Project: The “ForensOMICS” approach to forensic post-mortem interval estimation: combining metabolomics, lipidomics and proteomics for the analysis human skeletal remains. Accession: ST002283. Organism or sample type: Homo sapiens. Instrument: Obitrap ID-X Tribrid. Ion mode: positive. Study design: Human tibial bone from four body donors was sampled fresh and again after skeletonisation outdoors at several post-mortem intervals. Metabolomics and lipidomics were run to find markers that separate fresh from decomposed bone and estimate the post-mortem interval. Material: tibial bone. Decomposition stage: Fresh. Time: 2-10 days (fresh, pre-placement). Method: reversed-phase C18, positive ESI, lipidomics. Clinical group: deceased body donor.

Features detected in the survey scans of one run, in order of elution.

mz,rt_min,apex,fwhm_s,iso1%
945.6512,12.92,1.8e6,8,-
933.8606,12.92,1.7e6,12,-
709.9490,12.92,1.7e6,4,-
841.5243,12.92,1.7e6,5,65
797.4985,12.92,1.6e6,4,84
931.6358,12.92,1.6e6,6,40
753.9740,12.92,1.4e6,15,-
910.1233,12.92,1.4e6,5,-
903.7151,12.92,1.2e6,6,-
895.2112,12.92,1.2e6,4,-
910.5219,12.92,1.1e6,4,-
885.1911,12.92,1.0e6,4,-
903.1305,12.92,9.8e5,10,-
643.9086,12.92,9.8e5,8,-
863.5395,12.92,9.7e5,4,99
884.7678,12.92,9.5e5,11,-
776.4883,12.92,8.8e5,9,-
584.4385,12.92,8.5e5,8,-
966.7248,12.92,8.3e5,6,-
845.0901,12.92,8.2e5,6,-
877.1043,12.92,7.4e5,6,-
910.7840,12.93,6.7e5,7,-
688.4373,12.93,6.8e5,4,-
883.7636,12.94,3.5e6,9,-
909.6212,12.94,1.3e6,4,65
754.4764,12.94,7.3e5,8,-
957.8689,12.95,9.8e5,8,-
975.7602,12.95,9.7e5,10,-
897.7323,12.95,8.4e5,10,78
956.8634,12.98,1.6e6,9,-
944.8630,12.98,1.6e6,13,-
923.7438,12.98,8.5e5,13,-
876.6653,12.99,4.4e6,2,47
556.4429,12.99,4.3e6,3,32
772.6158,12.99,4.3e6,2,57
702.5378,12.99,4.2e6,2,38
844.0864,12.99,4.1e6,3,58
1184.8468,12.99,4.1e6,2,68
600.4694,12.99,4.0e6,2,27
1140.8206,12.99,4.0e6,2,78
901.6262,12.99,3.9e6,8,117
836.5902,12.99,3.9e6,7,16
512.4169,12.99,3.7e6,3,30
728.5899,12.99,3.6e6,2,38
923.6393,12.99,3.5e6,3,109
788.6108,12.99,3.2e6,2,50
744.5844,12.99,3.2e6,2,-
688.5222,12.99,3.0e6,2,19
746.5640,12.99,2.8e6,2,-
684.5630,12.99,2.7e6,2,70
700.5583,12.99,2.5e6,2,-
640.5371,12.99,2.2e6,2,-
967.6652,12.99,2.1e6,2,112
815.0789,12.99,2.1e6,3,-
732.5477,12.99,2.0e6,2,-
656.5324,12.99,2.0e6,2,-
790.5897,12.99,1.9e6,4,-
597.7522,12.99,1.8e6,2,-
496.4222,12.99,1.7e6,2,-
584.4743,12.99,1.5e6,8,-
859.1050,12.99,1.5e6,2,-
932.1397,12.99,1.5e6,7,-
596.5110,12.99,1.5e6,3,-
776.5751,12.99,1.4e6,3,-
833.6398,12.99,1.4e6,10,-
946.6544,12.99,1.4e6,10,-
888.6144,12.99,1.3e6,3,-
801.0620,12.99,1.3e6,9,-
989.6798,12.99,1.3e6,2,92
1012.1932,12.99,1.2e6,5,-
612.5056,12.99,1.2e6,3,-
568.4798,12.99,9.9e5,10,-
823.0750,12.99,9.8e5,7,-
834.6165,12.99,9.7e5,11,-
552.4846,12.99,9.0e5,2,-
954.1525,12.99,8.7e5,10,-
672.4913,12.99,8.6e5,3,-
672.5275,12.99,8.4e5,8,-
716.5176,12.99,7.2e5,4,-
924.7484,13.02,7.3e5,6,-
875.7905,13.03,3.6e6,2,-
848.7702,13.03,3.1e6,2,-
933.7915,13.03,2.6e6,2,-
873.7739,13.03,1.2e6,3,-
838.7861,13.05,8.8e5,6,-
858.7916,13.05,8.4e5,6,69
848.7701,13.09,4.2e6,3,59
872.7702,13.09,2.0e6,3,61
598.0867,13.09,1.1e6,7,-
666.1325,13.09,1.0e6,7,-
879.7417,13.09,8.8e5,2,-
888.8025,13.09,7.6e5,6,56
479.3111,13.09,7.0e5,6,-
954.8494,13.10,1.5e6,6,65
921.7888,13.10,1.2e6,9,60
862.7862,13.10,9.7e5,5,55
642.1131,13.10,8.3e5,7,-
581.7034,13.10,7.0e5,10,-
919.8518,13.11,3.5e6,10,-
897.7798,13.11,9.3e5,9,-
894.8377,13.12,7.2e5,9,-
895.7732,13.15,4.0e6,10,65
869.7575,13.15,1.9e6,10,62
944.8644,13.15,1.6e6,7,72
920.8555,13.15,1.1e6,9,-
834.7920,13.16,1.5e6,6,47
808.7764,13.16,8.2e5,5,-
809.7794,13.16,7.7e5,4,-
848.7705,13.17,2.5e6,3,-
900.8028,13.17,2.4e6,2,71
850.7851,13.17,2.0e6,2,56
872.7706,13.17,1.1e6,3,57
578.4144,13.18,1.5e6,12,-
596.3791,13.18,1.0e6,2,74
510.3686,13.18,6.8e5,3,-
598.4207,13.19,7.4e5,13,-
860.8072,13.20,1.2e6,7,57
850.7844,13.26,3.5e6,3,43
872.7708,13.26,1.7e6,2,-
881.7566,13.26,1.6e6,2,50
928.8326,13.26,1.4e6,3,-
907.7739,13.26,1.3e6,2,-
846.7550,13.26,1.3e6,3,-
879.7420,13.26,1.2e6,3,66
898.7864,13.26,1.0e6,3,-
493.9861,13.26,6.8e5,5,-
642.4468,13.31,7.1e5,2,-
935.8045,13.32,3.7e6,4,63
582.0385,13.32,8.6e5,4,-
508.6615,13.33,9.5e5,9,-
956.8642,13.35,1.3e6,6,70
926.7657,13.35,6.8e5,9,-
946.8787,13.36,1.6e6,6,-
822.7549,13.36,2.5e6,4,-
862.7869,13.36,1.3e6,6,-
1097.7975,13.38,1.5e6,11,39
947.8830,13.38,1.2e6,5,23
925.7628,13.38,1.0e6,8,-
967.6659,13.38,9.4e5,4,-
989.6794,13.38,8.5e5,7,-
920.8630,13.38,7.0e5,5,-
534.7222,13.46,7.6e5,4,-
525.0442,13.46,7.1e5,12,-
495.0252,13.46,6.9e5,12,-
846.7552,13.48,3.7e6,4,67
898.7873,13.48,2.6e6,4,71
881.7570,13.48,2.5e6,2,58
820.7399,13.48,2.1e6,4,60
907.7745,13.48,2.1e6,2,68
928.8327,13.48,2.0e6,3,62
879.7425,13.48,1.7e6,4,-
906.7717,13.48,1.6e6,2,-
888.8025,13.48,1.2e6,8,-
905.7587,13.48,1.2e6,3,-
892.8336,13.53,1.3e6,11,-
860.8076,13.53,6.9e5,7,-
906.7745,13.54,3.2e6,2,-
907.7764,13.54,3.2e6,2,61
932.7921,13.54,2.8e6,3,67
881.7578,13.54,2.4e6,2,-
872.7713,13.54,2.4e6,5,-
934.8059,13.54,1.8e6,3,71
931.8521,13.54,1.6e6,3,-
918.8493,13.59,1.6e6,9,58
893.8371,13.60,9.6e5,10,-
873.7740,13.62,1.5e6,5,-
862.8231,13.63,1.8e6,5,80
836.8073,13.63,1.3e6,5,-
888.8391,13.63,8.3e5,7,62
934.8059,13.64,4.3e6,4,-
907.7773,13.64,3.7e6,3,90
905.7626,13.64,3.1e6,4,-
846.7555,13.64,2.9e6,2,70
930.7761,13.64,2.7e6,4,-
879.7453,13.64,2.4e6,4,85
820.7399,13.64,1.6e6,5,-
914.7808,13.64,1.4e6,5,-
599.3808,13.64,1.1e6,4,-
882.7642,13.64,1.0e6,4,-
452.3963,13.64,9.3e5,2,-
899.7897,13.64,9.0e5,9,-
659.5136,13.64,8.1e5,3,-
867.7781,13.65,7.3e5,6,72
907.7773,13.71,2.3e6,3,-
872.7706,13.71,2.2e6,2,-
846.7545,13.71,1.9e6,3,-
879.7437,13.71,1.6e6,3,-
708.5128,13.71,7.7e5,26,-
695.1484,13.71,6.7e5,16,105
709.5161,13.71,6.6e5,5,-
848.7700,13.72,4.3e6,2,-
900.8014,13.72,3.6e6,3,62
850.7836,13.72,2.8e6,2,-
905.8355,13.72,1.9e6,2,-
930.8481,13.72,1.4e6,2,-
558.9189,13.72,6.6e5,21,-
907.7763,13.76,3.9e6,2,-
930.8485,13.76,2.9e6,2,-
879.7439,13.76,2.9e6,2,-
932.1390,13.76,1.6e6,3,-
1141.8232,13.76,1.5e6,2,-
1185.8499,13.76,1.5e6,2,-
841.5252,13.76,1.1e6,2,-
504.3687,13.76,8.1e5,25,135
452.3597,13.76,7.2e5,5,-
958.8808,13.78,1.5e6,6,54
878.7445,13.79,3.9e6,4,84
922.7702,13.79,3.7e6,4,-
948.7864,13.79,3.5e6,8,-
888.7657,13.79,3.4e6,4,-
916.7966,13.79,3.3e6,4,-
880.7567,13.79,3.3e6,3,-
892.7955,13.79,2.5e6,3,-
911.7321,13.79,2.2e6,3,-
937.7481,13.79,2.0e6,8,-
938.7620,13.79,1.9e6,4,-
964.7808,13.79,1.8e6,8,-
960.8235,13.79,1.5e6,4,-
818.7250,13.79,1.5e6,8,-
853.7291,13.79,1.4e6,3,-
506.3940,13.79,9.7e5,26,-
911.8045,13.83,1.7e6,5,57
937.8211,13.83,1.2e6,7,58
960.8938,13.83,1.1e6,7,65
930.8480,13.85,4.4e6,2,67
898.7863,13.85,4.2e6,3,70
945.6530,13.85,4.2e6,2,60
728.5895,13.85,4.2e6,2,57
922.7708,13.85,4.0e6,2,-
731.9616,13.85,4.0e6,2,-
615.4877,13.85,3.9e6,2,-
911.7312,13.85,3.7e6,4,-
887.6107,13.85,3.7e6,2,-
476.3079,13.85,3.7e6,2,-
709.4468,13.85,3.6e6,2,80
822.5748,13.85,3.6e6,2,57
593.0895,13.85,3.5e6,2,-
782.6515,13.85,3.5e6,7,-
684.5629,13.85,3.5e6,2,58
844.5878,13.85,3.4e6,2,-
853.7281,13.85,3.4e6,2,65
815.0791,13.85,3.4e6,2,-
700.5584,13.85,3.3e6,2,-
949.7903,13.85,3.3e6,4,79
746.5643,13.85,3.3e6,4,-
808.6672,13.85,3.2e6,7,-
855.7423,13.85,3.2e6,3,-
797.4990,13.85,3.1e6,2,50
790.5891,13.85,3.1e6,3,-
549.0636,13.85,3.1e6,2,-
688.5217,13.85,3.1e6,2,-
914.7804,13.85,3.0e6,5,87
643.4072,13.85,3.0e6,2,-
540.4482,13.85,2.9e6,2,-
909.6238,13.85,2.8e6,2,123
866.6012,13.85,2.8e6,2,-
792.6721,13.85,2.8e6,4,-
967.6661,13.85,2.7e6,3,-
567.3630,13.85,2.7e6,3,-
862.7875,13.85,2.7e6,5,-
584.4739,13.85,2.7e6,3,-
841.5247,13.85,2.7e6,2,60
833.6404,13.85,2.6e6,3,-
909.7165,13.85,2.5e6,3,-
940.7769,13.85,2.5e6,5,-
895.7379,13.85,2.4e6,4,-
523.3372,13.85,2.4e6,3,-
656.5322,13.85,2.3e6,2,62
877.7289,13.85,2.3e6,6,-
735.0246,13.85,2.3e6,2,-
859.1041,13.85,2.1e6,2,-
665.7977,13.85,2.0e6,2,-
775.9877,13.85,2.0e6,2,-
766.6561,13.85,2.0e6,6,-
932.1378,13.85,2.0e6,2,-
554.3948,13.85,1.9e6,2,-
628.5010,13.85,1.9e6,2,-
929.8366,13.85,1.9e6,4,-
745.5874,13.85,1.9e6,2,-
665.9225,13.85,1.8e6,2,-
989.6783,13.85,1.8e6,2,144
776.5741,13.85,1.7e6,3,-
568.4789,13.85,1.7e6,2,-
612.5060,13.85,1.7e6,3,-
651.7916,13.85,1.6e6,3,-
628.4648,13.85,1.6e6,3,-
510.0344,13.85,1.5e6,2,-
801.0635,13.85,1.5e6,3,-
584.4375,13.85,1.5e6,2,-
569.0701,13.85,1.5e6,7,-
837.5918,13.85,1.5e6,2,-
666.4683,13.85,1.4e6,5,-
540.4116,13.85,1.4e6,2,-
626.0650,13.85,1.4e6,3,-
613.0965,13.85,1.4e6,4,-
893.7217,13.85,1.4e6,5,-
641.7785,13.85,1.4e6,8,94
820.5993,13.85,1.3e6,2,-
508.4582,13.85,1.3e6,4,-
656.7890,13.85,1.2e6,3,-
863.5375,13.85,1.2e6,3,96
683.5016,13.85,1.2e6,9,-
583.7457,13.85,1.2e6,13,-
614.4488,13.85,1.2e6,3,-
845.0877,13.85,1.2e6,4,-
976.1625,13.85,1.2e6,4,-
641.5409,13.85,1.1e6,6,-
524.4533,13.85,1.1e6,5,-
671.4636,13.85,1.1e6,3,-
716.5524,13.85,1.0e6,3,-
673.4974,13.85,1.0e6,6,-
903.1301,13.85,1.0e6,4,-
681.1424,13.85,1.0e6,5,-
1012.1934,13.85,9.9e5,5,-
926.8131,13.85,9.8e5,7,-
371.2293,13.85,9.4e5,7,-
464.6353,13.85,9.3e5,5,-
469.8640,13.85,9.2e5,14,-
611.0543,13.85,9.2e5,4,-
705.9857,13.85,9.0e5,4,-
495.3594,13.85,8.9e5,7,-
750.0110,13.85,8.7e5,2,-
938.7599,13.86,1.8e6,4,-
596.7135,13.90,7.7e5,7,-
461.3649,13.91,7.2e5,8,62
1184.8472,13.94,4.0e6,2,-
1141.8243,13.94,2.6e6,2,-
713.0112,13.94,2.0e6,2,-
557.4456,13.94,1.4e6,3,-
932.1397,13.94,1.4e6,2,-
672.5272,13.94,1.2e6,3,-
885.5514,13.94,1.0e6,6,-
539.7198,13.94,9.5e5,4,-
577.3684,13.94,9.4e5,2,-
493.9865,13.94,9.2e5,4,-
688.4363,13.94,8.2e5,3,-
478.9765,13.94,7.7e5,6,-
380.3387,13.94,7.3e5,4,-
666.4239,13.94,7.1e5,3,-
578.7487,13.94,6.9e5,5,-
550.9218,13.97,7.4e5,7,-
749.0390,13.99,4.3e6,4,-
584.4744,13.99,4.2e6,2,-
640.5368,13.99,4.2e6,2,30
850.7127,13.99,4.1e6,4,73
946.1541,13.99,4.1e6,3,71
912.7365,13.99,4.0e6,3,87
886.7498,13.99,3.9e6,4,-
935.7312,13.99,3.9e6,3,92
793.0652,13.99,3.8e6,3,-
927.7269,13.99,3.8e6,4,-
895.7384,13.99,3.7e6,4,82
966.7949,13.99,3.7e6,4,55
953.7414,13.99,3.6e6,3,-
822.5749,13.99,3.5e6,2,-
792.6706,13.99,3.3e6,3,57
790.5894,13.99,3.2e6,3,-
925.7091,13.99,3.1e6,2,-
944.7540,13.99,3.1e6,4,86
928.7610,13.99,3.0e6,4,-
656.5319,13.99,3.0e6,2,-
897.7564,13.99,2.9e6,4,-
496.4220,13.99,2.9e6,3,-
893.7219,13.99,2.9e6,2,-
860.7328,13.99,2.9e6,2,40
834.6155,13.99,2.9e6,3,-
794.7234,13.99,2.8e6,3,-
929.7432,13.99,2.7e6,2,-
764.6404,13.99,2.7e6,4,-
776.5740,13.99,2.6e6,3,-
962.7649,13.99,2.6e6,4,-
780.6352,13.99,2.6e6,5,-
628.5000,13.99,2.5e6,3,-
594.9476,13.99,2.5e6,3,-
792.7088,13.99,2.5e6,3,-
885.7163,13.99,2.4e6,4,-
797.4981,13.99,2.4e6,3,-
883.6996,13.99,2.4e6,4,-
834.7180,13.99,2.4e6,5,-
731.9618,13.99,2.3e6,12,-
628.4637,13.99,2.3e6,3,-
919.7399,13.99,2.2e6,4,-
958.8057,13.99,2.0e6,4,76
766.6557,13.99,2.0e6,5,-
568.4791,13.99,1.9e6,3,-
787.6695,13.99,1.8e6,2,-
920.8234,13.99,1.7e6,3,-
705.5144,13.99,1.7e6,3,-
816.7063,13.99,1.7e6,3,-
796.6650,13.99,1.7e6,5,-
540.4115,13.99,1.6e6,4,-
504.3687,13.99,1.6e6,16,68
596.3789,13.99,1.6e6,8,-
452.3958,13.99,1.6e6,3,-
510.0344,13.99,1.5e6,3,-
754.6565,13.99,1.5e6,4,-
658.4759,13.99,1.5e6,3,-
363.3114,13.99,1.5e6,4,-
1011.6901,13.99,1.5e6,3,168
572.9345,13.99,1.4e6,4,-
